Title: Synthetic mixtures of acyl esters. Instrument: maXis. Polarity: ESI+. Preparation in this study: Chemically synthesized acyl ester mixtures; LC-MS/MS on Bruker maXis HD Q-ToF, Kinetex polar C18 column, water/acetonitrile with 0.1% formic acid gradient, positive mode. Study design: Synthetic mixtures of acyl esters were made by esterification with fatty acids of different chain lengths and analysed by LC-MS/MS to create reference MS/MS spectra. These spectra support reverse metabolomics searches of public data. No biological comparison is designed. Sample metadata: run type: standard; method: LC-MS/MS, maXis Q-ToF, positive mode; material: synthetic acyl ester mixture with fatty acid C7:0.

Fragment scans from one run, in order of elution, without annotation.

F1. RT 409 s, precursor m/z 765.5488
{"x": [765.5472,637.4280,555.4414,339.2665,639.4542,507.3349,357.2784,635.4368,556.4384,358.2798,638.4266,581.4713,201.1602,321.2581,355.2679,283.2661,640.4550,340.2730,181.1590,337.2466,636.4577,762.5256],
 "intensity": [1000,414,330,288,208,200,183,158,115,109,104,73,73,68,61,60,55,53,48,47,47,44]}

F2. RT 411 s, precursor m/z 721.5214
{"x": [721.5192,591.4212,592.4232,595.4244,365.1916,381.2298,412.3315,477.3190,251.1263,593.4155,607.4232,493.3642,463.3042,411.3299,494.3521,495.2857,719.5029,421.2567,596.4215,437.2800,357.2763,363.2474],
 "intensity": [1000,230,69,68,45,38,32,29,27,22,20,19,19,17,16,15,14,13,12,12,11,10]}

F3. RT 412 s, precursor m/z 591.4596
{"x": [591.4597,589.4805,589.4323,461.3624,321.2397,465.3562,309.2003,462.3604,322.2457,535.4023,167.1445,460.3811,549.4106,463.3393,177.1639,589.3308,267.1558,195.1752,423.3076,310.2072,381.2643,185.1748],
 "intensity": [1000,235,132,110,70,57,57,30,25,22,18,16,15,15,14,14,13,12,11,11,11,11]}

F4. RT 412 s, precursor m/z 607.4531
{"x": [607.4547,604.4633,605.4273,605.4614,434.3305,474.3655,433.3285,377.2690,475.3736,409.2932,335.2198,401.2662,405.2985,391.2817,437.3225,473.3622,435.3357,423.3065,419.3093,447.3456,381.2583,603.4559],
 "intensity": [1000,448,192,188,158,110,97,56,55,43,42,41,41,38,38,36,31,30,29,25,22,21]}

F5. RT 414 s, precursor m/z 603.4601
{"x": [603.4603,433.3309,447.3465,473.3571,474.3677,437.3244,269.1399,335.2220,377.2686,475.3761,181.1617,601.4659,297.1653,395.2726,451.3409,237.2236,381.2619,303.2332,339.2084,409.2903,419.3201,195.1764],
 "intensity": [1000,552,376,229,209,206,199,180,165,150,145,138,134,134,130,129,114,111,111,110,108,106]}

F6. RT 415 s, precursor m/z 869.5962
{"x": [869.5991,739.4958,329.1586,740.4990,741.5127,867.5934,563.4269,609.3979,157.1208,281.2484,564.4412,737.4898,535.3887,499.2889,355.2751,237.0770,327.1400,197.0787,463.3806,536.3915,428.3880,585.3920],
 "intensity": [1000,179,147,111,110,92,84,57,52,38,28,28,25,24,24,23,21,21,20,20,19,19]}

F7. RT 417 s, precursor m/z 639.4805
{"x": [639.4803,636.4584,637.4570,506.3520,349.2325,466.3231,350.2410,153.1280,392.2823,507.3571,336.2223,635.4496,480.3720,309.2019,368.2484,509.3745,364.2540,382.2274,480.3433,451.3383,465.3107,494.3534],
 "intensity": [1000,156,67,28,20,19,18,11,11,10,10,8,7,6,6,6,6,6,6,5,5,5]}

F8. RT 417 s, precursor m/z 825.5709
{"x": [825.5702,697.4867,695.4704,565.3729,696.4715,698.4908,823.5903,566.3796,157.1214,281.2488,329.1576,699.4980,535.3905,443.2599,497.3033,567.3807,325.1646,441.2454,555.3851,197.0792,563.4244,183.1389],
 "intensity": [1000,320,292,133,114,89,54,45,42,41,40,24,23,20,18,17,14,14,13,13,13,12]}

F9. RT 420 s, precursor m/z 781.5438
{"x": [653.4590,437.4464,654.4622,781.5447,420.4190,651.4445,157.1222,655.4678,521.3463,281.2497,652.4497,438.4516,779.5635,421.4229,237.2214,469.3252],
 "intensity": [1000,383,362,261,206,125,80,57,51,49,37,37,32,26,23,22]}

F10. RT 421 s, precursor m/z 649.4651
{"x": [649.4603,523.3914,647.4411,413.3410,519.3673,647.4995,535.3989,357.2776,399.3271,251.1248,265.1426,147.1208,293.1773,493.3512,521.3823,189.1686,421.3126,407.3167,400.3278,161.1343,209.0747,167.1429],
 "intensity": [1000,213,133,107,106,95,78,75,72,67,67,54,53,53,43,38,37,36,34,34,32,32]}

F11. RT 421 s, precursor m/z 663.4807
{"x": [663.4775,661.4979,533.3843,521.3807,661.4467,267.1546,377.2671,534.3856,522.3824,339.2169,451.3028,324.3246,391.2856,393.2999,349.2374,335.2236,337.2417,591.4816,507.3720,340.2222,409.2606,365.2658],
 "intensity": [1000,181,109,84,53,49,45,43,43,40,37,31,31,28,28,26,24,24,23,22,22,21]}

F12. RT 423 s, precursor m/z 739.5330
{"x": [739.5333,609.4338,610.4371,611.4398],
 "intensity": [1000,356,128,24]}

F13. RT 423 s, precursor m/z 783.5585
{"x": [437.4474,420.4198,438.4502,421.4235,783.5582,781.5656,653.4645,439.4541,419.4366],
 "intensity": [1000,494,261,139,114,76,30,29,29]}

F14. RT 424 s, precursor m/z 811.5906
{"x": [811.5875,809.5787,807.7665,681.4907,808.7719,681.4640,679.4786,809.7693,682.4596,808.5595,809.4366,525.3337,483.2884,237.1244,469.2858,609.4280],
 "intensity": [1000,200,105,104,97,89,74,59,40,40,29,29,24,21,21,19]}

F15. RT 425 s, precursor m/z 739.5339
{"x": [739.5333,609.4335,610.4379,611.4397],
 "intensity": [1000,462,158,37]}

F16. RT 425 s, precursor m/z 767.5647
{"x": [767.5649,637.4659,638.4673,765.5494,635.4503,639.4700],
 "intensity": [1000,123,49,32,12,9]}

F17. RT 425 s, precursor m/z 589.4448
{"x": [589.4438,267.1570,459.3457,295.1894,460.3480,433.3275,296.1928,268.1588,245.2261,461.3462,153.1289,345.2754,263.2356,195.1772,323.2733,547.3887,181.1581,167.1407,175.1482,149.1381,341.2874],
 "intensity": [1000,352,262,136,87,39,32,31,30,17,15,15,12,11,11,10,10,9,8,7,7]}

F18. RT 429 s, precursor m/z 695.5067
{"x": [695.5053,565.4077,693.4764,566.4087,692.5216,339.2685,567.4152,565.3474,357.2810,569.4567,201.1646,301.2236,215.1759,692.4604,321.2557,221.1145],
 "intensity": [1000,594,266,181,137,74,61,40,39,38,36,26,26,26,24,22]}

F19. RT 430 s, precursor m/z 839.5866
{"x": [839.5864,709.4865,579.3870,710.4888,711.4984,837.6101,712.5058,580.3888,497.3047,511.3274,499.3178,541.3622,577.4517,313.1621,457.2722,157.1208,311.1435,549.4024,383.1640,578.4466,283.2657,312.1479],
 "intensity": [1000,286,124,117,97,50,33,31,21,14,13,13,13,11,10,9,9,9,8,8,8,8]}

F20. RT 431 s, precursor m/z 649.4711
{"x": [649.4714,519.3647,307.1860,521.3792,479.3395,405.2969,381.2614,395.2771,520.3710,365.2662,451.3440,465.3556,349.2333,493.3792,352.3543,377.2643,480.3382,363.2498,321.2038,522.3862,507.4059,308.1888],
 "intensity": [1000,200,133,83,82,70,63,61,60,49,49,47,41,41,39,31,31,30,30,27,23,23]}

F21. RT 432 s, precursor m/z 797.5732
{"x": [797.5732,795.5598,665.4587,667.4734,535.3614,666.4623,668.4785,536.3615,399.2336,413.2524,794.5816,793.5744],
 "intensity": [1000,983,348,223,183,154,92,61,38,35,34,20]}

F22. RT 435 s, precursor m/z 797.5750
{"x": [797.5749,667.4755,668.4786,669.4851,795.5651],
 "intensity": [1000,262,106,22,20]}

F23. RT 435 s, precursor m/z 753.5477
{"x": [753.5488,623.4504,751.5307,624.4527,750.5192,491.3378,621.4373,157.1225,625.4547,622.4370,313.1230,626.4618,413.2141,492.3391,313.1628],
 "intensity": [1000,343,121,116,36,30,24,17,15,13,9,8,8,8,7]}

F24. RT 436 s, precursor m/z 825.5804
{"x": [823.5900,693.4939,694.4973,695.4926,822.5822,563.4318,455.2982,385.1766,255.2340,821.5655,209.0764],
 "intensity": [1000,230,99,64,59,51,41,24,22,21,20]}

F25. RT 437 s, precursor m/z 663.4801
{"x": [663.4784,377.2674,533.3809,465.3178,537.4146,534.3806,307.1893,309.2048,391.2825,378.2747,466.3228,451.3058,549.4105,661.4958,363.2424,419.3148,335.2143,295.1862,661.3552,407.3146,437.2865,438.2947],
 "intensity": [1000,158,147,73,70,47,46,44,43,29,26,26,26,26,25,24,21,21,21,19,19,19]}

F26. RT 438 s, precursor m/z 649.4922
{"x": [265.1400,519.3665,352.3572,521.3795,646.5413,520.3649,465.3580,395.2805,447.3391,647.4376,381.2649,350.3452,451.3448,325.2099,461.3636,647.5380,479.3645,351.3441,381.2320,407.3123,522.3975,267.1698],
 "intensity": [1000,815,644,627,416,336,277,262,240,239,234,233,214,193,190,190,171,170,163,162,156,145]}

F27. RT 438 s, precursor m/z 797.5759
{"x": [795.5892,797.5734,667.4766,441.2849,794.6213,668.4713],
 "intensity": [1000,945,125,99,98,74]}

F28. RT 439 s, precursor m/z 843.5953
{"x": [843.5953,713.4958,841.6000,714.4983],
 "intensity": [1000,33,23,13]}

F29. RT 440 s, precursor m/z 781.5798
{"x": [781.5798,437.4472,420.4236,779.5603,355.2651,427.2831,649.4668,421.4218,651.4425,444.2659,428.2869,383.2032,443.2638,313.1664,419.4489,438.4525,650.4725,778.5262,369.2762,652.4470],
 "intensity": [1000,155,77,50,30,28,18,15,14,12,11,11,9,9,8,8,8,7,7,6]}

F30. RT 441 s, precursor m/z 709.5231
{"x": [709.5220,579.4235,580.4263,581.4311,707.4888,706.5276],
 "intensity": [1000,483,171,44,20,14]}
